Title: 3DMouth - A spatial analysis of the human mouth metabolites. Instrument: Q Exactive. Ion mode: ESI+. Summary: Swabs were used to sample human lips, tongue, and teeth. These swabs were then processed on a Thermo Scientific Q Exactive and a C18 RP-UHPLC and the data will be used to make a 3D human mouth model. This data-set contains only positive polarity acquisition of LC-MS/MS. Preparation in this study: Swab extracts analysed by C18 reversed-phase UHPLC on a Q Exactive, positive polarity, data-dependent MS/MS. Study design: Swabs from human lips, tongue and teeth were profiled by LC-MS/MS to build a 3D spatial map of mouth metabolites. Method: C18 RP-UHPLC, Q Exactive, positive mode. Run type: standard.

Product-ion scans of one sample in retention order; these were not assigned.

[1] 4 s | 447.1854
155.0703	999
447.1871	410
173.0833	297
111.0456	277
215.0949	244
217.1101	229
129.0562	225
231.0897	202
169.0512	162
83.0503	94
171.0671	80
103.0400	73
305.0866	59
365.7224	58
156.0741	54
106.9379	48
101.0613	45
91.0586	45

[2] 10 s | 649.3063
155.0701	999
217.1068	331
173.0832	321
111.0453	199
638.2681	58
347.0767	52
469.1400	52
129.1537	51
273.9367	48
131.8640	44

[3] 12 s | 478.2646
433.2058	999
155.0722	821
478.2633	753
434.2174	281
173.0833	230
389.1874	121
217.1095	107
111.0452	91
215.9889	67
156.0747	64
261.9749	59
144.0296	56
232.9479	55
192.0758	53

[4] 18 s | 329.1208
329.1210	999
90.9776	78
283.1199	68
263.0521	53
90.9520	44
222.7916	43
205.1954	42
101.0973	42
205.1251	41
247.1839	40

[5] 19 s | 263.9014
128.9535	999
187.0779	191
205.0875	134
173.0827	65
244.9386	60
155.0718	53
87.0453	49
153.8131	47

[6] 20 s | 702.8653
226.9513	999
158.9640	440
90.9771	379
362.9261	229
430.9142	67
294.9384	59
227.9552	39
226.9204	30
88.9794	22

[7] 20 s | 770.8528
226.9513	999
158.9641	502
90.9771	474
362.9260	236
430.9135	131
294.9440	58
227.9567	25

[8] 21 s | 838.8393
226.9512	999
158.9641	421
90.9771	358
362.9327	318
430.9228	222
690.0721	67
99.9216	42

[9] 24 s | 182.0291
159.0130	999
113.9639	206
130.9818	162
116.9663	155
144.9974	141
131.9741	124
160.0135	99
156.9974	69
159.9691	65
161.0089	49
158.0167	35
141.9584	33
175.0078	27
131.9535	25
90.9481	21

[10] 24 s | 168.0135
144.9974	999
130.9819	510
116.9664	145
145.9973	118
146.9932	115
84.9602	64
131.9817	46
144.0013	43
119.9509	28
163.9773	24
142.9819	24
105.9631	23
129.9859	23
102.9708	22
132.9783	21

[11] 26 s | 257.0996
140.0701	999
155.0724	530
234.9560	335
87.0457	255
215.0941	201
114.0928	97
228.9154	86
111.0455	58
141.0739	58
146.9639	51
82.8763	47

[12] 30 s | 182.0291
159.0131	999
113.9639	731
131.9742	467
130.9819	315
159.9689	228
116.9663	183
144.9974	133
141.9586	128
158.9771	122
160.0134	118
156.9974	79
90.9481	73
176.9807	52
100.1125	50
161.0093	45
158.0169	35
155.9743	32
83.0859	31
